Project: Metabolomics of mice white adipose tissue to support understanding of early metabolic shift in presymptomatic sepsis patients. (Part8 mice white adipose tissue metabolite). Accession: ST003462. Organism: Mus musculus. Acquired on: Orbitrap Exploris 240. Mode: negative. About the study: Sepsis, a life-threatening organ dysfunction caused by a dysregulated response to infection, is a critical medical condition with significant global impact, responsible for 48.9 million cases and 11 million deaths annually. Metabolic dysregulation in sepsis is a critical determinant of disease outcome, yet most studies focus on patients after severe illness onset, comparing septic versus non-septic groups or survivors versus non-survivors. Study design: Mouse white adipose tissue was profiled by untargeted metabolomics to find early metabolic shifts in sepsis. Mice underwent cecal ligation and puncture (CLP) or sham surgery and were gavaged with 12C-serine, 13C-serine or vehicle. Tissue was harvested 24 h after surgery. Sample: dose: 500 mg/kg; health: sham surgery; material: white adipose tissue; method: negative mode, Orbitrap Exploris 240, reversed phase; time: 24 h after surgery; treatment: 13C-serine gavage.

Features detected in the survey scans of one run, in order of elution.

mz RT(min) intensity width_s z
119.908 4.39 3.5e4 7 -
350.937 4.40 8.6e4 3 -
340.908 4.40 5.1e4 3 -
342.905 4.40 4.9e4 3 -
168.836 4.40 4.3e4 12 -
180.067 4.42 1.3e5 3 -
324.989 4.42 1.3e5 3 -
325.997 4.42 8.3e4 3 -
352.934 4.42 5.5e4 4 -
360.966 4.42 5.5e4 3 -
314.960 4.42 3.9e4 3 -
425.922 4.42 3.9e4 3 -
370.994 4.42 3.5e4 3 -
210.885 4.43 3.5e4 14 -
197.808 4.45 8.8e4 12 -
230.843 4.45 5.6e4 5 -
188.002 4.45 4.2e4 3 -
201.889 4.45 3.9e4 6 -
216.871 4.45 3.8e4 7 -
172.830 4.45 3.7e4 14 -
157.872 4.48 1.4e5 14 -
136.863 4.48 1.2e5 14 -
159.869 4.48 3.4e4 9 -
343.995 4.51 9.7e4 6 1
339.838 4.51 7.7e4 5 -
191.020 4.51 7.4e4 9 -
237.934 4.52 1.8e5 4 1
247.962 4.52 1.7e5 4 -
227.905 4.52 1.2e5 4 -
103.040 4.52 9.3e4 4 -
229.902 4.52 8.8e4 4 -
313.959 4.56 1.8e5 3 -
250.922 4.56 1.7e5 4 -
265.019 4.56 1.5e5 3 -
276.899 4.56 7.9e4 3 -
108.020 4.56 6.9e4 3 -
250.951 4.56 6.4e4 2 -
278.896 4.56 5.2e4 3 -
318.938 4.56 4.8e4 3 -
396.881 4.56 4.8e4 3 -
414.892 4.56 3.5e4 3 -
286.928 4.57 1.2e5 3 -
303.930 4.57 7.8e4 3 -
288.925 4.57 4.0e4 3 -
442.887 4.57 3.6e4 3 -
200.056 4.60 1.6e5 2 -
390.934 4.60 1.3e5 3 -
445.944 4.60 9.3e4 3 -
385.989 4.60 9.1e4 3 -
375.960 4.60 8.9e4 3 -
400.962 4.60 7.6e4 3 -
394.946 4.60 4.8e4 3 -
633.840 4.60 4.2e4 3 -
392.930 4.60 4.1e4 3 -
404.975 4.60 3.9e4 3 -
136.863 4.62 1.5e5 28 -
371.921 4.62 1.4e5 3 -
488.917 4.62 1.2e5 3 -
365.932 4.62 1.0e5 3 -
331.036 4.62 7.5e4 3 -
455.972 4.62 6.8e4 3 -
487.909 4.62 6.5e4 3 -
332.958 4.62 6.2e4 3 -
383.990 4.62 6.0e4 3 -
111.020 4.62 5.9e4 3 -
437.967 4.62 5.8e4 3 -
407.898 4.62 5.5e4 3 -
427.939 4.62 4.3e4 3 -
311.049 4.62 3.4e4 3 -
115.040 4.64 5.1e4 5 -
279.996 4.65 1.8e5 3 -
295.939 4.65 3.3e4 4 -
245.114 4.66 3.7e4 3 -
319.067 4.66 3.3e4 3 -
336.060 4.67 1.3e5 3 -
189.870 4.69 8.8e4 25 -
283.856 4.69 6.7e4 6 -
169.907 4.69 3.8e4 25 -
271.059 4.70 1.2e5 4 -
247.962 4.71 4.2e4 5 -
161.046 4.73 1.1e5 3 -
197.890 4.73 8.1e4 25 -
159.869 4.73 6.1e4 21 -
178.880 4.73 5.4e4 8 -
172.868 4.76 1.6e5 25 -
153.900 4.76 8.7e4 8 -
204.981 4.76 8.3e4 3 -
275.880 4.76 6.5e4 26 -
231.135 4.76 4.6e4 3 -
143.865 4.76 3.2e4 10 -
269.126 4.77 1.4e5 3 -
316.801 4.77 5.0e4 7 -
240.855 4.77 4.6e4 8 -
228.960 4.77 3.2e4 20 -
134.988 4.78 9.5e4 125 -
265.119 4.78 8.6e4 3 -
137.036 4.78 3.4e4 16 -
204.897 4.79 3.2e4 8 -
149.887 4.80 5.1e4 8 -
436.969 4.81 1.2e5 3 -
461.909 4.81 1.1e5 3 -
463.906 4.81 8.0e4 3 -
471.938 4.81 6.5e4 3 -
536.894 4.81 6.0e4 3 -
481.967 4.81 5.4e4 3 -
497.886 4.81 4.6e4 3 -
209.834 4.84 1.9e5 25 -
238.875 4.84 1.4e5 25 -
293.885 4.84 1.2e5 17 -
195.811 4.84 9.3e4 24 -
230.843 4.84 5.7e4 24 -
119.907 4.84 5.5e4 4 -
285.853 4.84 4.8e4 14 -
185.875 4.84 3.5e4 14 -
255.822 4.85 8.5e4 32 -
226.900 4.87 5.8e4 25 -
167.928 4.88 1.2e5 24 -
133.907 4.88 1.0e5 24 -
656.715 4.88 8.8e4 25 -
187.873 4.90 1.4e5 25 -
129.867 4.90 1.4e5 25 -
148.879 4.90 9.6e4 25 -
213.873 4.90 9.4e4 25 -
144.923 4.90 8.9e4 16 1
173.926 4.90 8.8e4 9 -
122.894 4.90 4.9e4 25 -
240.872 4.90 4.8e4 18 -
145.881 4.90 3.7e4 24 -
150.876 4.90 3.5e4 16 -
197.808 4.91 1.3e5 18 -
228.846 4.91 1.0e5 14 -
201.889 4.91 9.3e4 14 -
123.878 4.91 9.2e4 25 -
165.844 4.91 7.5e4 25 -
242.887 4.91 7.2e4 14 -
143.884 4.91 6.2e4 25 -
199.805 4.91 5.3e4 25 -
157.899 4.91 4.8e4 14 -
203.844 4.91 3.8e4 13 -
227.067 4.93 1.2e5 3 -
265.851 4.95 6.5e4 26 -
207.919 4.96 5.7e4 12 -
218.997 4.97 1.0e5 4 -
213.915 4.97 6.3e4 15 -
125.899 4.97 4.9e4 26 -
279.905 4.97 3.5e4 18 -
232.859 4.97 3.1e4 13 -
265.890 4.98 6.0e4 17 -
203.886 4.98 4.8e4 15 -
126.874 4.98 3.5e4 24 -
476.094 4.99 1.5e5 2 -
237.934 4.99 5.1e4 18 -
201.124 5.00 1.6e5 4 -
383.114 5.00 6.8e4 3 -
185.884 5.00 4.5e4 26 -
496.790 5.00 4.1e4 26 -
326.830 5.02 1.5e5 27 -
328.828 5.02 6.3e4 22 -
308.864 5.02 6.2e4 8 -
316.801 5.02 5.9e4 8 -
484.789 5.02 5.2e4 29 -
611.718 5.02 4.0e4 14 -
533.775 5.02 3.6e4 29 -
404.846 5.02 3.5e4 12 -
318.798 5.02 3.5e4 9 -
259.130 5.04 7.0e4 3 -
427.915 5.05 1.6e5 3 -
305.047 5.05 1.4e5 2 -
335.061 5.05 1.3e5 3 -
429.912 5.05 1.3e5 3 -
512.929 5.05 1.1e5 3 -
395.932 5.05 8.0e4 3 -
466.923 5.05 7.4e4 3 -
414.945 5.05 6.9e4 3 -
389.943 5.05 6.5e4 3 -
511.920 5.05 6.2e4 3 -
431.909 5.05 5.9e4 3 -
157.931 5.05 4.3e4 3 -
410.001 5.05 4.2e4 3 -
143.952 5.05 3.7e4 5 -
461.979 5.05 3.6e4 3 -
203.997 5.05 3.6e4 3 -
416.941 5.05 3.4e4 3 -
580.916 5.05 3.1e4 3 -
589.073 5.06 1.4e5 3 -
588.066 5.06 1.2e5 3 -
366.998 5.06 7.3e4 3 -
383.043 5.06 6.9e4 3 -
135.032 5.06 5.8e4 3 -
229.937 5.06 5.7e4 3 -
658.858 5.06 5.0e4 3 -
480.992 5.06 4.7e4 3 -
175.942 5.06 4.2e4 4 -
434.986 5.06 3.6e4 3 -
397.031 5.06 3.5e4 3 -
557.926 5.06 3.5e4 3 -
418.957 5.06 3.2e4 3 -
479.984 5.06 3.1e4 4 -
210.950 5.07 4.0e4 29 -
237.934 5.11 5.6e4 6 -
